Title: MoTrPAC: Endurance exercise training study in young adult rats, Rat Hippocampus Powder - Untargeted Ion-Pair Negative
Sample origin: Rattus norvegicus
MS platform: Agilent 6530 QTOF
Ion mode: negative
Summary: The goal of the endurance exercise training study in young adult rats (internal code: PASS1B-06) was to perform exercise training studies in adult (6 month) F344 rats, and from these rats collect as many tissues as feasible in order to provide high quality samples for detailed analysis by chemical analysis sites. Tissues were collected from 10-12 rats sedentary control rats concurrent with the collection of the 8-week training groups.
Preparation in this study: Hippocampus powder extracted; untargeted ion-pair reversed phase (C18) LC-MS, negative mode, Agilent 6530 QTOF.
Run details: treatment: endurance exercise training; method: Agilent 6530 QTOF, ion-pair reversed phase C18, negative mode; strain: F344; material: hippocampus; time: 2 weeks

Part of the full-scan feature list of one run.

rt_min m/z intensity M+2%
1.28 720.163 9.5e3 -
1.28 501.049 7.8e3 -
1.28 79.958 7.5e3 -
1.28 374.037 5.6e3 -
1.30 249.022 9.3e4 9
1.30 636.175 4.2e4 -
1.30 505.106 3.9e4 -
1.30 892.260 2.7e4 -
1.30 886.205 2.6e4 -
1.30 637.191 2.5e4 -
1.30 768.260 1.4e4 -
1.30 1023.329 8.0e3 -
1.30 726.218 5.1e3 -
1.30 595.148 5.1e3 -
1.30 339.064 5.0e3 -
1.32 124.008 8.7e4 5
1.32 511.161 3.4e4 13
1.32 773.301 2.5e4 13
1.32 904.369 1.9e4 -
1.32 898.314 1.6e4 -
1.32 1160.453 1.6e4 -
1.32 905.384 1.4e4 13
1.32 767.245 1.3e4 -
1.32 643.248 1.1e4 -
1.32 387.164 1.1e4 -
1.32 380.092 1.0e4 -
1.32 642.230 8.6e3 -
1.32 1162.456 5.0e3 -
1.33 779.355 1.5e5 11
1.33 1172.563 6.6e4 24
1.33 648.285 4.0e4 10
1.33 386.147 2.9e4 -
1.33 517.216 2.5e4 -
1.33 255.077 1.3e4 -
1.33 910.424 1.3e4 -
1.33 1166.509 1.1e4 42
1.33 1035.438 8.2e3 -
1.33 1041.495 4.9e3 -
1.35 1178.617 3.6e4 13
1.35 654.340 3.2e4 7
1.35 392.201 2.9e4 -
1.35 785.409 2.9e4 7
1.35 130.063 2.2e4 -
1.35 523.271 1.6e4 -
1.35 261.132 1.3e4 -
1.35 916.480 1.2e4 -
1.35 88.041 1.2e4 -
1.35 1047.547 7.5e3 -
1.37 851.400 8.9e3 -
1.37 595.317 7.9e3 -
1.37 857.456 7.8e3 -
1.40 313.128 6.5e3 -
1.42 637.213 6.8e3 -
1.43 323.078 1.3e4 -
1.43 736.186 1.0e4 -
1.43 595.168 6.6e3 -
1.43 778.234 6.5e3 -
1.43 877.206 6.1e3 -
1.43 1060.270 5.1e3 -
1.45 605.116 2.1e4 6
1.45 464.097 1.9e4 5
1.45 281.031 1.9e4 -
1.45 140.012 1.2e4 -
1.45 788.182 9.7e3 7
1.45 647.164 7.6e3 -
1.47 887.154 9.7e3 -
1.47 929.201 7.7e3 14
1.47 1028.173 7.5e3 -
1.47 768.117 5.7e3 -
1.47 1070.220 5.4e3 16
1.55 909.136 5.2e3 16
1.58 704.089 6.6e3 -
1.60 845.107 8.2e3 10
1.63 444.033 5.9e3 -
1.82 116.929 1.2e4 -
1.85 1037.931 5.7e3 14
2.05 135.032 6.2e3 -
2.22 151.026 1.3e4 -
2.38 283.164 6.8e3 -
2.40 430.223 5.8e3 -
2.40 561.170 5.5e3 41
2.42 374.156 2.8e4 4
2.42 396.138 1.4e4 -
2.42 380.176 7.6e3 -
2.42 549.215 5.9e3 -
2.42 436.242 5.8e3 -
2.43 243.062 3.5e4 -
2.45 487.131 3.7e4 6
2.48 359.003 5.2e3 -
3.66 215.961 9.2e3 -
3.66 132.924 7.5e3 -
3.66 366.999 5.4e3 -
3.68 201.981 6.2e3 -
3.75 102.056 9.2e3 -
3.75 331.046 7.0e3 -
3.76 146.046 6.1e4 -
3.76 245.971 1.8e4 -
3.78 128.035 4.9e3 -
3.80 183.971 2.1e4 5
3.80 115.921 6.6e3 -
3.81 414.127 5.8e3 -
3.83 99.926 7.3e3 -
4.03 116.929 6.1e3 -
4.26 980.017 4.5e5 4
4.26 1037.931 3.2e4 10
4.26 1040.038 2.6e4 -
4.26 955.971 2.1e4 -
4.26 982.994 1.7e4 5
4.26 1053.031 1.6e4 -
4.26 1079.940 1.2e4 7
4.26 1051.945 1.1e4 -
4.26 966.000 5.8e3 -
4.28 132.030 7.1e3 -
4.29 115.921 1.4e4 -
4.29 143.976 7.2e3 -
4.31 132.924 7.7e3 -
4.33 231.956 1.0e4 -
4.33 99.926 6.4e3 -
4.68 116.929 8.4e3 -
4.73 158.939 7.2e3 -
4.93 605.036 5.7e3 -
4.94 547.121 1.9e4 7
4.94 487.100 1.5e4 -
5.26 445.053 1.7e4 6
5.57 273.038 3.5e4 2
5.71 440.106 3.5e4 5
5.71 175.025 2.8e4 -
5.71 533.186 1.4e4 6
5.71 134.047 1.1e4 -
5.71 173.009 7.0e3 -
5.71 326.111 5.3e3 -
5.71 511.028 5.2e3 -
5.71 266.090 4.9e3 -
5.72 586.098 8.9e3 -
5.72 1087.326 6.3e3 23
5.72 587.104 6.3e3 -
5.74 380.030 5.3e3 -
5.77 493.018 7.4e3 14
5.89 191.020 9.0e3 -
5.89 518.136 7.2e3 -
5.89 639.186 5.8e3 -
5.89 209.031 5.1e3 -
5.91 308.099 2.5e4 3
5.91 617.204 2.5e4 -
5.91 500.126 1.6e4 7
5.92 554.149 2.2e4 -
5.92 245.043 1.2e4 -
5.94 298.024 1.3e4 -
5.94 406.075 1.1e4 -
5.94 296.008 5.2e3 -
5.96 582.067 8.8e3 -
5.96 639.765 8.5e3 -
5.96 560.139 5.7e3 -
5.97 194.947 7.2e4 -
5.97 292.924 3.8e4 -
5.97 96.970 3.4e4 -
5.97 176.936 3.2e4 -
5.97 390.900 2.4e4 -
5.97 488.878 1.5e4 -
5.97 78.959 1.5e4 -
5.97 586.854 7.1e3 -
5.97 624.802 4.9e3 -
6.07 744.760 5.5e3 -
6.09 134.895 1.5e4 -
6.11 955.972 1.4e4 -
6.12 957.970 5.0e3 -
6.12 136.892 5.0e3 -
6.27 519.052 2.0e4 -
6.27 639.011 5.1e3 -
6.29 259.023 6.5e3 -
6.29 801.063 6.3e3 -
6.46 1010.027 1.2e4 -
6.59 519.052 1.3e4 -
6.61 259.023 7.5e3 -
6.71 431.036 1.3e4 -
6.71 625.032 9.4e3 8
6.72 365.003 1.1e4 -
6.72 462.978 6.0e3 -
6.72 797.045 5.7e3 -
6.72 991.040 5.3e3 -
6.74 343.020 5.0e4 3
6.74 537.016 3.4e4 5
6.74 709.029 1.6e4 8
6.74 903.025 1.3e4 10
6.74 1097.021 7.0e3 -
6.74 515.034 6.7e3 -
6.74 828.987 6.2e3 22
6.74 634.992 5.3e3 -
6.74 1091.003 5.0e3 26
6.76 171.007 2.1e4 -
6.76 731.011 9.9e3 -
6.76 558.998 6.4e3 -
6.76 925.007 5.2e3 16
6.82 866.081 9.9e3 -
6.84 672.084 3.0e4 10
6.84 598.047 7.7e3 -
6.84 694.067 7.4e3 -
6.84 844.098 6.5e3 39
6.84 522.053 5.7e3 -
6.84 270.932 5.7e3 -
6.84 1017.117 4.9e3 26
6.86 478.090 1.3e5 8
6.86 500.072 3.8e4 8
6.86 829.136 1.4e4 20
6.86 1001.149 1.4e4 25
6.86 823.121 1.0e4 -
6.86 566.105 8.3e3 -
6.86 927.113 6.3e3 23
6.86 979.166 6.2e3 -
6.86 1158.198 6.0e3 37
6.86 404.051 5.7e3 -
6.86 1152.188 5.5e3 41
6.87 807.155 4.5e4 20
6.87 651.108 1.7e4 -
6.87 958.189 1.4e4 25
6.87 657.124 1.3e4 -
6.87 980.170 1.2e4 28
6.87 1136.220 1.0e4 29
6.87 733.118 1.0e4 20
6.89 306.077 3.5e5 6
6.89 635.142 1.7e5 13
6.89 613.160 1.5e5 15
6.89 964.206 2.1e4 27
6.89 473.101 1.2e4 14
6.89 976.162 6.9e3 61
6.89 498.103 5.6e3 -
6.89 942.225 5.4e3 21
6.89 1062.183 5.3e3 38
6.89 998.143 5.0e3 61
6.89 191.020 4.9e3 -
6.91 328.059 1.4e4 -
6.91 669.081 7.0e3 60
6.91 272.089 6.8e3 -
6.91 166.018 5.4e3 -
6.91 426.035 5.1e3 -
6.92 1076.199 6.2e3 39
6.94 769.116 1.1e4 16
6.94 418.069 1.0e4 -
6.94 763.099 9.2e3 -
6.94 607.132 6.1e3 -
6.96 440.051 1.8e4 8
6.96 462.033 5.2e3 -
6.96 881.110 5.1e3 -
6.97 574.026 5.4e3 -
7.16 796.076 1.5e4 11
7.16 906.136 6.6e3 15
7.17 774.094 6.0e4 7
7.17 892.120 9.2e3 12
7.19 540.054 2.2e5 4
7.19 760.077 4.5e4 9
7.19 834.115 9.6e3 13
7.19 762.027 8.9e3 14
7.19 562.035 7.4e3 -
7.19 932.632 6.9e3 -
7.20 662.102 3.8e5 6
7.20 993.657 5.9e4 -
7.20 744.105 2.6e4 10
7.20 1004.647 1.2e4 -
7.24 684.084 2.2e4 8
7.24 644.039 7.1e3 -
7.24 782.060 6.2e3 -
7.27 725.097 8.1e3 14
7.29 985.154 3.4e4 13
7.29 922.131 1.2e4 13
7.29 747.081 5.0e3 -
7.29 322.045 5.0e3 -
7.30 1007.136 1.5e4 13
7.32 944.113 5.5e3 -
7.34 582.075 6.6e3 -
7.34 645.097 6.0e3 -
7.40 980.017 3.4e5 4
7.40 982.992 6.5e4 4
7.40 955.971 3.5e4 38
7.40 1040.038 2.0e4 -
7.40 1062.018 5.8e3 -
7.42 1051.946 1.6e4 15
7.42 1037.932 1.2e4 -
7.49 1024.006 6.9e3 -
7.72 378.098 7.5e3 -
7.74 638.127 6.2e3 -
7.75 519.052 1.3e4 -
7.75 259.023 6.0e3 -
7.75 541.034 5.1e3 -
7.87 583.058 3.1e4 -
7.87 929.075 7.9e3 14
7.87 605.040 7.6e3 -
7.87 449.057 6.1e3 -
7.87 515.007 5.9e3 -
7.89 647.064 1.5e5 6
7.89 323.029 2.9e4 -
7.89 493.026 1.8e4 -
7.89 408.006 1.0e4 -
7.89 345.010 9.6e3 -
7.89 951.057 5.5e3 -
7.89 839.041 5.0e3 -
7.90 669.046 2.2e4 -
7.90 971.100 1.6e4 -
7.90 993.081 1.5e4 14
7.90 1015.063 9.7e3 16
7.90 754.024 5.5e3 -
7.94 146.966 9.9e3 -
7.99 671.044 4.0e4 -
7.99 686.054 2.7e4 8
7.99 1034.085 6.4e3 -
8.00 979.970 4.3e4 4
8.00 982.945 1.0e4 -
8.00 1043.084 7.6e3 11
8.02 695.054 7.4e4 7
8.02 347.024 3.3e4 -
8.02 1080.075 2.0e4 15
8.02 1102.056 1.0e4 -
8.02 1065.066 6.0e3 -
8.02 782.082 5.1e3 -
8.04 710.065 1.8e5 8
8.04 725.075 1.1e5 7
8.04 1073.105 5.8e4 13
8.04 1088.115 3.4e4 13
8.04 1095.086 3.3e4 -
8.04 1058.094 3.2e4 14
8.04 732.045 1.8e4 -
8.04 717.035 5.6e3 -
8.05 362.034 3.2e4 -
8.05 1111.093 8.1e3 -
8.10 817.056 4.9e3 -
8.12 146.966 9.2e3 -
8.25 982.991 1.3e4 -
8.37 434.072 5.1e3 -
8.39 61.989 5.6e3 -
8.49 800.077 9.2e3 -
8.49 709.117 5.2e3 -
8.49 1169.118 5.1e3 -
8.50 444.029 6.4e3 -
8.50 717.106 6.3e3 -
8.52 428.059 2.7e4 4
8.52 409.051 9.8e3 -
8.52 1055.200 6.5e3 -
8.54 693.119 2.0e6 6
8.54 1040.183 8.6e5 12
8.54 708.137 1.1e4 -
8.54 59.960 9.0e3 -
8.55 346.056 2.2e5 2
8.55 565.166 2.4e4 8
8.55 445.981 2.4e4 11
8.59 1062.163 1.5e5 11
8.59 715.101 9.4e4 -
8.59 1062.665 9.2e3 -
8.59 791.087 6.0e3 -
8.59 1073.154 6.0e3 -
8.59 1070.147 5.2e3 -
8.60 1084.145 4.1e4 12
8.60 1078.135 1.2e4 20
8.60 737.082 7.6e3 -
8.62 431.033 2.0e4 -
8.62 510.062 6.3e3 -
8.62 813.073 4.9e3 -
8.64 1169.122 5.7e3 -
8.65 800.078 1.2e4 9
8.70 146.966 8.8e3 -
8.77 506.156 5.1e3 -
8.85 61.989 4.9e3 -
8.98 655.109 1.8e4 14
8.98 506.156 9.3e3 -
8.98 649.096 8.7e3 -
8.98 980.188 8.4e3 26
9.00 633.127 8.6e4 12
9.00 958.208 1.6e4 22
9.00 940.198 1.1e4 18
9.02 711.070 6.4e3 -
9.05 611.146 1.4e6 14
9.12 554.123 8.0e3 14
9.15 485.102 7.8e3 -
9.23 536.069 9.0e3 -
9.23 822.179 6.1e3 44
9.27 146.966 7.5e3 -
9.27 846.157 5.8e3 -
9.30 613.140 1.5e5 6
9.30 698.117 1.8e4 -
9.30 635.122 9.4e3 -
9.32 626.052 9.7e3 -
9.32 689.047 5.5e3 -
9.33 604.070 9.5e4 -
9.33 587.030 2.6e4 6
9.33 1192.106 1.4e4 -
9.33 1179.194 7.2e3 -
9.33 599.194 6.9e3 -
9.35 565.048 2.4e5 5
9.35 1170.124 1.9e4 -
9.35 1153.084 1.4e4 20
9.35 1175.066 5.3e3 17
9.37 1131.103 3.1e4 14
9.37 1194.111 2.0e4 15
9.38 1172.129 6.0e4 14
9.38 784.059 1.0e4 9
9.38 706.000 4.9e3 20
9.40 606.075 5.1e5 6
9.40 801.100 5.9e3 -
9.42 803.104 3.5e4 10
9.42 628.056 2.3e4 6
9.42 762.078 1.7e4 -
9.43 825.086 1.5e4 9
